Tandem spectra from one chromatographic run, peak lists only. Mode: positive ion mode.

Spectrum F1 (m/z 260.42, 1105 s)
121.01:73 126.15:99 157.43:77 180.99:41 182.77:58 185.09:47 185.81:22 215.57:126 218.94:64 234.44:87 235.78:62 246.66:46 260.14:999

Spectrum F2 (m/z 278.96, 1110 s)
96.66:62 148.91:676 166.78:726 201.21:43 204.73:999 232.87:111 249.95:92 261.74:58 264.61:46 279.08:42

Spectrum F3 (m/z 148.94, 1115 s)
86.54:56 93.11:83 104.56:40 111.96:37 116.62:999 130.30:101 131.06:59 134.47:481 148.77:65

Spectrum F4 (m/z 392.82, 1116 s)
112.66:76 149.02:999 150.03:485 162.90:37 166.75:559 167.76:218 259.40:46 260.45:80 261.33:193 278.80:398 279.82:595 375.01:60

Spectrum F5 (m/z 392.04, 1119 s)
112.50:61 148.99:999 150.07:31 162.92:54 166.73:505 180.79:51 259.62:33 260.52:247 277.96:32 278.74:703 279.68:46

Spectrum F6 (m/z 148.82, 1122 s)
116.59:999 119.73:31 129.81:136 133.84:320 134.69:131

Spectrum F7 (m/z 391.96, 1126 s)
112.58:41 149.02:999 150.02:34 162.97:32 165.96:80 166.80:425 180.78:39 259.89:80 260.59:106 278.13:67 278.76:576

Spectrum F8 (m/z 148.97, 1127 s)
116.01:43 116.70:999 129.82:80 134.55:335 135.70:40 148.74:251

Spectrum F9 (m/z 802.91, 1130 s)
300.95:322 314.57:129 413.12:999 553.78:173 581.69:345 618.91:458 649.10:65 652.77:214 689.72:348 729.30:217 734.89:187

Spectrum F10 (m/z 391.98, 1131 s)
112.60:31 148.99:999 150.12:43 162.84:35 166.71:546 180.71:32 260.44:235 278.70:791 279.69:45

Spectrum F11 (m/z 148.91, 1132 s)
58.37:47 115.64:57 116.57:999 129.44:71 130.88:33 133.89:108 134.61:178 144.85:33 146.67:72 148.72:46

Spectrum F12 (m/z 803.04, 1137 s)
380.67:317 413.10:999 502.53:159 553.11:80 750.29:50 770.04:298 771.13:204

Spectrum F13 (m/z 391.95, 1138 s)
112.60:35 148.99:999 166.68:539 260.42:192 278.72:810

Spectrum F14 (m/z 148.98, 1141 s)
84.57:42 102.73:52 115.99:60 116.60:999 129.84:42 130.85:43 134.51:221 146.63:111 148.74:155

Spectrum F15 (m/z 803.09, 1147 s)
343.76:366 413.01:999 415.50:244 514.76:121 575.43:310 627.53:44 654.96:170 715.16:140 730.09:121 763.51:198 770.42:89

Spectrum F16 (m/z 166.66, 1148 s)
104.76:49 109.13:34 119.94:208 131.03:101 134.67:999 148.69:234 149.34:120 151.24:63 151.94:44 152.61:932 165.01:56 166.66:204

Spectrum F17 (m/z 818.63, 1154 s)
371.13:280 474.75:72 572.52:261 581.16:32 733.53:386 737.08:346 754.46:39 786.78:266 809.45:31 818.58:999

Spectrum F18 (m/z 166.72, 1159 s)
74.81:145 104.84:164 119.94:481 122.68:39 133.39:111 134.67:999 149.01:309 149.82:48 152.54:845 166.40:557

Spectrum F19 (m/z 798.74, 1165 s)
386.99:518 423.83:186 605.29:439 679.61:524 717.86:999 720.17:248 731.46:523 762.10:573 780.55:488 798.42:964

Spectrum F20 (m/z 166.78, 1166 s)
80.97:44 106.89:102 115.95:32 120.02:62 120.70:47 122.73:62 124.71:72 133.72:48 134.73:728 148.10:36 148.94:999 151.39:37 152.61:571 163.10:61

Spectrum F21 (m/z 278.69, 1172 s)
96.72:47 149.04:266 166.70:281 181.05:102 204.67:999 206.55:42 222.84:56 231.91:200 234.53:65 251.19:45 259.88:129 263.76:109 268.29:212

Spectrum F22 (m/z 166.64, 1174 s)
106.79:37 119.91:352 120.93:86 124.63:81 134.60:866 138.02:61 148.80:826 149.42:44 152.57:999 166.62:390

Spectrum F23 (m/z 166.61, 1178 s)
96.82:73 118.66:43 119.85:301 120.99:154 128.91:95 133.11:124 134.70:999 148.98:687 151.65:117 152.63:570 162.82:163 166.69:440

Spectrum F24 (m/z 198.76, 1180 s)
84.87:68 110.58:102 125.22:85 135.97:159 140.19:96 162.61:100 166.52:999 167.65:111 169.55:136 171.90:36 179.86:234 180.82:248 184.74:426 196.95:80 198.92:274

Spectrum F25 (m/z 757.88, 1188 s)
248.83:60 252.42:165 265.00:80 266.82:444 269.04:114 281.00:219 282.35:165 298.53:999 312.44:369 327.32:67 342.25:65 344.55:60 358.62:349 376.57:157 414.82:174 428.88:452 460.20:205 502.71:172 567.17:79 682.47:90 697.69:101 717.23:59

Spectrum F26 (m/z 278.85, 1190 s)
125.40:61 148.88:606 158.91:53 166.81:999 204.50:989 246.43:104 248.84:42 250.35:180 260.74:149 278.87:155

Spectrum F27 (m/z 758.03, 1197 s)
266.95:92 281.04:95 282.67:62 284.58:33 296.97:109 297.86:80 298.53:999 312.05:55 312.75:82 314.19:39 325.02:46 325.84:76 342.37:41 344.48:277 354.85:57 356.57:65 358.44:371 414.72:229 428.81:308 430.46:59 445.78:72 502.69:201

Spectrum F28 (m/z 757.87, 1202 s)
238.51:142 266.59:121 280.81:107 281.97:78 297.72:145 298.58:999 312.46:164 327.21:68 344.59:82 356.29:102 358.02:217 358.66:182 362.12:44 414.63:102 428.92:305 446.51:35 501.92:55 502.76:365 542.28:37 554.08:33 557.50:68 734.29:133

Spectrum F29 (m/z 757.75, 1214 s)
265.25:389 266.73:85 280.84:335 291.10:93 296.64:84 298.56:999 312.37:280 325.24:126 340.76:234 342.32:183 344.68:552 358.57:741 414.69:563 428.62:273 446.42:94 502.05:271 502.74:899 532.76:105 630.70:318 644.99:139 676.48:171 741.75:78

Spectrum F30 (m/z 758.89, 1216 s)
249.05:36 266.73:104 267.95:56 280.97:152 282.58:113 284.51:61 291.08:37 298.57:999 299.59:43 312.56:169 344.57:49 354.88:66 358.47:204 359.39:116 372.55:90 377.25:32 414.82:75 428.79:331 429.77:77 460.66:39 502.66:417 503.75:71

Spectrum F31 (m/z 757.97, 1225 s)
248.67:41 265.14:72 266.83:99 280.99:222 296.68:39 297.86:148 298.54:999 312.54:189 325.09:77 342.41:76 344.38:166 354.99:42 358.28:244 361.90:43 372.39:61 386.42:57 414.76:153 428.84:327 502.71:408 534.71:76 681.99:42 713.10:57

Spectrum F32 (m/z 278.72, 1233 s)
148.29:348 148.90:356 166.69:283 203.66:257 204.64:999 250.56:33 268.59:130 276.95:33

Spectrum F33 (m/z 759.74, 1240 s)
266.84:168 281.89:79 282.57:132 298.50:999 299.60:609 312.37:131 313.52:125 355.64:159 356.80:203 358.41:216 359.43:252 360.66:107 414.74:73 429.00:350 429.90:178 430.71:83 445.82:146 460.51:86 502.97:220 503.88:471 588.74:99 690.21:70

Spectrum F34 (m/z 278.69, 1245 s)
112.61:112 149.10:281 166.17:127 166.85:491 202.84:56 204.57:999 205.82:126 220.99:58 260.58:269 264.60:52 276.64:173 278.88:657

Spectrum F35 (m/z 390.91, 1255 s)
112.66:41 148.99:999 166.75:662 180.64:30 260.34:157 278.72:837

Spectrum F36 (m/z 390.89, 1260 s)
148.96:999 149.62:38 162.96:57 166.73:534 180.68:36 260.51:124 278.67:702

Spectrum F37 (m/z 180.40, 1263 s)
105.07:234 122.71:180 144.60:50 162.71:999 165.27:452

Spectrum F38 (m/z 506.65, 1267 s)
180.67:424 191.20:343 268.71:210 284.65:152 355.28:401 375.27:202 380.18:406 385.86:50 390.66:999 407.85:583 434.03:96 478.06:67

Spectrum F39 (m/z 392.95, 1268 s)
113.63:35 149.00:999 149.99:625 166.74:670 167.86:116 168.91:61 180.61:52 260.49:175 261.43:225 278.08:58 278.85:481 279.76:829 280.92:51

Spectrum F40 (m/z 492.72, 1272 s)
217.19:166 222.89:155 267.47:204 268.73:453 272.02:146 279.33:143 346.12:410 348.52:320 351.84:245 366.44:254 375.10:430 379.84:475 380.74:814 395.18:284 396.77:501 397.77:584 398.66:212 410.16:193 411.46:999 412.55:311 414.75:168 493.08:419

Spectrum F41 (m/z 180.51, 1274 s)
94.65:108 123.02:207 162.71:999 165.55:259 166.82:32 180.27:275

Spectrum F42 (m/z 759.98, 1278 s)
266.79:80 280.98:122 282.02:55 282.86:68 296.26:58 298.54:999 299.52:431 300.49:75 312.51:103 313.51:65 325.09:63 355.01:72 358.41:313 359.36:130 360.51:66 416.95:68 428.82:169 429.76:144 430.76:60 502.83:190 503.79:398 504.74:77

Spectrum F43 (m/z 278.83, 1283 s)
148.79:818 162.79:334 166.68:420 168.88:94 202.98:48 204.40:999 246.71:105 258.95:115 260.84:125 264.89:88

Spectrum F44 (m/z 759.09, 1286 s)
267.19:58 267.85:33 280.93:142 281.93:40 282.69:105 284.60:81 297.53:41 298.62:999 299.59:147 312.46:205 313.41:50 354.73:77 358.39:200 359.46:63 414.97:81 428.78:220 429.79:87 444.75:36 447.18:35 502.05:52 502.77:362 503.84:122

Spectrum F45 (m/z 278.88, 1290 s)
115.93:44 148.90:999 166.78:483 204.02:51 204.66:901 219.51:47 235.77:81 243.98:43 250.40:91 264.33:128 279.15:72

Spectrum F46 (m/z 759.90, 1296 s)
266.99:73 281.06:209 281.93:101 282.67:132 284.81:85 297.03:90 297.93:107 298.58:999 299.53:460 300.66:125 312.68:148 343.68:63 357.78:111 358.58:285 359.60:184 372.71:94 428.75:192 429.84:255 431.00:65 502.85:374 503.82:319 504.90:121

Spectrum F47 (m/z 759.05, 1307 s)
266.87:62 280.92:195 282.52:133 283.36:42 284.52:50 297.69:96 298.55:999 299.61:190 312.56:114 313.80:51 325.11:47 354.77:71 356.72:91 358.37:261 359.39:87 372.58:41 414.81:74 428.73:378 444.99:40 460.56:41 502.77:560 503.79:74

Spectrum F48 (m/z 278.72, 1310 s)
112.58:314 148.84:407 162.84:374 166.68:499 182.38:161 204.59:999 206.66:51 222.91:190 247.96:79 263.65:31 278.74:110

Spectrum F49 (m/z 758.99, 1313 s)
266.79:82 281.04:100 282.64:89 297.29:88 298.56:999 299.65:90 312.50:85 313.70:36 333.28:31 344.45:44 354.74:82 356.51:49 358.58:268 372.33:43 415.00:66 428.78:307 429.82:53 502.78:466 503.92:118 535.11:33

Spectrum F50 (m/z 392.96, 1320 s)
113.74:39 148.97:999 149.98:546 150.97:35 163.27:42 166.80:463 167.86:150 181.77:38 260.70:123 261.55:122 278.71:300 279.76:826 280.78:66

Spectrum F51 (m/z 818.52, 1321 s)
458.76:268 469.48:276 573.99:118 599.09:343 676.99:53 686.67:676 732.70:42 772.29:999 818.45:102

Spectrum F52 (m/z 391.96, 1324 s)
148.99:999 162.87:40 166.74:476 180.71:40 260.42:160 278.68:651

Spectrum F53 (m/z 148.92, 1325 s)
72.93:108 84.83:65 115.39:95 116.02:140 116.65:999 120.76:38 129.77:184 130.54:48 133.53:52 134.47:327 138.07:60 148.76:180

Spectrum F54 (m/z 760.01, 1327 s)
266.96:107 268.91:80 280.95:178 281.93:102 282.82:157 297.83:182 298.60:999 299.64:466 300.51:109 312.66:254 313.67:80 354.81:96 358.60:170 359.52:136 360.35:77 415.82:105 428.72:172 429.69:247 430.77:148 502.75:300 503.77:400 504.64:166

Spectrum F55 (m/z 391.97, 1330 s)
148.98:999 166.76:387 260.37:198 278.72:806 279.73:40

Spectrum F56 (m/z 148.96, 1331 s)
101.60:34 104.88:51 115.83:44 116.63:999 117.33:32 121.04:38 129.99:70 134.37:656 148.82:163

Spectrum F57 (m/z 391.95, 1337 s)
148.98:999 150.12:46 162.96:35 166.72:591 260.57:219 278.10:56 278.75:872

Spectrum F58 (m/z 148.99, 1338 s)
101.43:34 106.89:61 116.57:999 129.79:42 134.43:186 148.72:235

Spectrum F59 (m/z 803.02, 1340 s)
412.90:999 438.73:32 459.51:155 506.57:76 601.09:34 604.12:112 675.91:58 689.74:319 708.04:113 720.75:172 724.59:268 740.63:100 769.61:169 770.92:176 780.11:191

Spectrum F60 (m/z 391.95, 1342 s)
112.55:69 148.97:999 166.74:470 180.69:31 259.83:57 260.49:273 278.69:815

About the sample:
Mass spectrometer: LCQ Advantage
Run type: medium control
Treatment: taurolithocholic acid (TLCA)
Data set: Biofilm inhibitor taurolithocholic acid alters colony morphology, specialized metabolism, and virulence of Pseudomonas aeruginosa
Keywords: Bile acids, biofilms, taurolithocholic acid
MassIVE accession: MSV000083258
